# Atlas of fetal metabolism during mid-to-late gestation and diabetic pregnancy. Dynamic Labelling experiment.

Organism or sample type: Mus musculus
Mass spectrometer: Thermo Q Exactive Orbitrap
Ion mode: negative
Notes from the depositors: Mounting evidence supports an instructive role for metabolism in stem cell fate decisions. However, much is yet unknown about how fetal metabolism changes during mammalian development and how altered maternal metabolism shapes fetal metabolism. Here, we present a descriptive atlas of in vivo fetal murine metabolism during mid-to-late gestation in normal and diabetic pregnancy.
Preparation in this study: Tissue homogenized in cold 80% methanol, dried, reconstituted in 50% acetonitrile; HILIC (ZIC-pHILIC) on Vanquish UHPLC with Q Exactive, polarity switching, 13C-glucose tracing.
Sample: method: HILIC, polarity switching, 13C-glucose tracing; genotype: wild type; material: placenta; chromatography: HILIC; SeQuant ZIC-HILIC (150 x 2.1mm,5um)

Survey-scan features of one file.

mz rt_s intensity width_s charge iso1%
253.0852 917 9.0e3 31 - -
469.9760 917 7.7e3 41 - -
248.0786 917 6.2e3 34 - -
198.9528 920 4.3e4 746 - -
393.9549 920 1.5e4 300 - -
361.0025 920 7.6e3 61 - -
153.0654 920 7.4e3 28 - -
336.8972 924 1.4e4 326 - -
118.9312 924 9.8e3 95 - -
456.8249 924 8.5e3 54 - -
124.9898 924 7.7e3 51 - -
184.9365 927 1.5e4 400 - -
277.1831 927 1.2e4 626 - -
172.9911 927 8.0e3 60 - -
227.1640 927 7.5e3 51 - -
139.9740 927 7.4e3 64 - -
94.9823 931 1.8e4 74 - -
291.1988 931 1.2e4 652 - -
385.8591 931 1.2e4 276 - -
262.1438 931 9.0e3 141 - -
207.1377 931 7.4e3 28 - -
166.0602 934 2.8e4 85 - -
461.1579 934 7.2e3 51 - -
498.7981 937 1.5e4 362 - -
220.8859 937 8.1e3 54 - -
176.9278 937 7.2e3 33 - -
166.0455 941 1.7e4 60 - -
271.2268 941 8.4e3 37 - -
442.8303 944 1.2e4 227 - -
259.9196 944 8.2e3 71 - -
158.0345 944 7.3e3 27 - -
156.0552 944 7.3e3 53 - -
122.0314 944 7.1e3 27 - -
116.0783 944 6.7e3 20 - -
492.7913 947 9.0e3 60 - -
340.8667 947 7.4e3 71 - -
182.9871 951 1.0e4 326 - -
96.9911 951 1.0e4 495 - -
224.0816 951 9.6e3 339 - -
374.8511 951 9.2e3 91 - -
235.1803 951 8.4e3 76 - -
460.8430 954 1.4e4 399 - -
139.9366 954 8.4e3 94 - -
253.0851 954 7.8e3 17 - -
582.7817 954 7.8e3 27 - -
310.8842 957 1.1e4 123 - -
448.8357 957 8.1e3 111 - -
185.0447 957 7.2e3 17 - -
248.0787 957 7.0e3 36 - -
221.0805 961 8.2e3 87 - -
166.0470 964 1.0e4 13 - -
228.0877 964 1.0e4 134 - -
188.0563 964 8.6e3 13 - -
238.9278 964 7.8e3 20 - -
166.0602 967 2.8e4 33 - -
128.0701 967 8.2e3 60 - -
281.1495 967 6.8e3 30 - -
339.1982 970 2.6e4 811 - -
169.1219 970 8.9e3 53 - -
123.9005 970 8.4e3 57 - -
378.8558 970 8.1e3 33 - -
520.8067 974 1.7e4 414 - -
482.8225 977 2.0e4 237 - -
458.8498 980 7.0e3 23 - -
356.8648 984 1.3e4 342 - -
478.8061 984 9.3e3 144 - -
430.8178 984 9.3e3 63 - -
355.0964 984 9.2e3 130 - -
253.0851 984 7.9e3 20 - -
166.0600 987 3.1e4 17 - -
134.8931 987 1.7e4 73 - -
166.0450 987 1.5e4 30 - -
398.8387 987 8.9e3 76 - -
119.0599 987 8.2e3 56 - -
90.0082 987 8.1e3 37 - -
386.1801 987 8.0e3 17 - -
200.1723 987 7.9e3 30 - -
290.8873 990 9.6e3 111 - -
296.9068 990 7.9e3 30 - -
271.2267 990 7.6e3 24 - -
151.0609 990 7.2e3 30 - -
354.9199 990 7.1e3 37 - -
437.8249 994 1.3e4 326 - -
208.0965 997 1.2e4 326 - -
343.8689 997 1.1e4 188 - -
246.0560 1000 9.6e3 50 - -
164.0814 1000 8.1e3 80 - -
190.0607 1000 7.9e3 50 - -
166.0470 1004 1.1e4 60 - -
454.8356 1004 1.1e4 408 - -
117.0654 1004 8.0e3 87 - -
157.0603 1004 6.6e3 47 - -
518.8162 1007 8.2e3 23 - -
185.9630 1007 8.2e3 126 - -
476.8170 1010 2.6e4 522 - -
377.8404 1010 9.8e3 80 - -
140.0102 1010 7.8e3 23 - -
137.0452 1010 7.8e3 17 - -
210.9302 1014 1.1e4 70 - -
378.8559 1014 1.0e4 27 - -
286.9108 1014 8.8e3 63 - -
260.1281 1014 7.4e3 53 - -
122.0344 1017 5.7e4 128 - -
126.0181 1017 8.0e3 27 - -
397.8362 1021 1.1e4 140 - -
174.9454 1021 8.9e3 36 - -
262.1438 1021 8.7e3 77 - -
71.0123 1021 8.2e3 27 - -
208.9332 1024 2.2e4 83 - -
172.0501 1024 7.5e3 44 - -
153.0905 1024 7.1e3 27 - -
432.8536 1027 8.5e3 33 - -
94.9945 1027 8.4e3 56 - -
253.0849 1031 9.4e3 59 - -
144.0650 1031 7.4e3 66 - -
374.8508 1037 8.3e3 33 - -
188.0562 1040 7.9e3 50 - -
156.9068 1044 1.7e4 324 - -
105.0542 1044 8.6e3 70 - -
380.8607 1044 8.1e3 26 - -
478.8057 1044 8.0e3 16 - -
436.8248 1047 4.5e4 512 - -
452.7990 1047 1.1e4 179 - -
196.9273 1047 9.3e3 53 - -
347.8572 1050 9.2e3 26 - -
162.8919 1050 8.2e3 33 - -
156.9472 1050 7.6e3 33 - -
336.8663 1054 1.1e5 505 - -
234.9560 1057 7.8e3 36 - -
191.0923 1060 9.9e3 46 - -
168.0400 1060 9.0e3 39 - -
292.8738 1060 8.0e3 72 - -
358.8467 1063 9.6e3 162 - -
514.8149 1063 9.2e3 56 - -
414.8432 1067 6.3e4 485 - -
377.8404 1067 1.0e4 49 - -
276.9427 1067 9.4e3 148 - -
525.9709 1067 9.4e3 66 - -
644.8153 1067 8.3e3 62 - -
354.8768 1070 8.4e4 495 - -
430.8173 1070 1.0e4 105 - -
141.0541 1070 9.2e3 46 - -
111.9359 1070 8.8e3 46 - -
250.0355 1070 8.3e3 23 - -
205.1583 1070 8.0e3 26 - -
458.8498 1070 7.5e3 49 - -
122.0343 1073 7.6e4 66 - -
94.9946 1073 1.0e4 39 - -
248.0787 1073 9.3e3 39 - -
182.0555 1073 8.9e3 36 - -
416.8306 1076 1.1e4 105 - -
200.0562 1076 9.6e3 52 - -
172.9910 1076 8.7e3 109 - -
262.1437 1076 8.5e3 49 - -
226.1074 1076 8.3e3 23 - -
312.9023 1080 1.5e4 412 - -
432.8532 1080 9.7e3 16 - -
354.9201 1080 8.8e3 59 - -
210.0781 1080 8.0e3 65 - -
143.0446 1080 7.7e3 36 - -
392.8615 1083 6.7e4 449 - -
415.8432 1083 1.5e4 358 - -
101.0341 1083 9.1e3 36 - -
461.1580 1083 8.1e3 49 - -
442.8303 1086 8.9e3 20 - -
386.1804 1086 8.5e3 33 - -
149.0592 1086 8.3e3 46 - -
274.8790 1089 7.8e3 39 - -
377.8580 1093 1.7e4 482 - -
192.0217 1093 1.0e4 89 - -
153.0653 1096 4.7e4 33 - -
156.9549 1096 1.3e4 46 - -
185.9630 1099 8.1e3 30 - -
496.8026 1099 7.7e3 26 - -
386.8460 1103 9.8e3 142 - -
139.0133 1103 7.8e3 29 - -
338.8630 1106 1.3e4 305 - -
253.0848 1109 8.1e3 20 - -
337.8657 1112 2.2e4 488 - -
257.9235 1112 8.4e3 49 - -
305.2144 1112 7.9e3 26 - -
398.8387 1116 1.1e4 138 - -
358.8908 1116 8.2e3 29 - -
141.0541 1119 8.9e3 69 - -
358.8475 1119 8.2e3 13 - -
310.8844 1122 9.6e3 52 - -
386.1805 1122 8.0e3 36 - -
274.8911 1126 8.7e3 52 - -
172.9911 1129 8.7e3 23 - -
118.9500 1132 9.4e3 56 - -
314.8969 1132 8.3e3 30 - -
370.8502 1135 1.8e4 475 - -
492.8328 1139 2.7e4 347 - -
377.8401 1139 1.1e4 49 - -
210.0770 1139 1.1e4 20 - -
260.1281 1142 1.0e4 40 - -
182.9871 1142 1.0e4 53 - -
458.8498 1142 8.4e3 29 - -
208.9331 1145 1.9e4 102 - -
652.7578 1148 1.3e4 210 - -
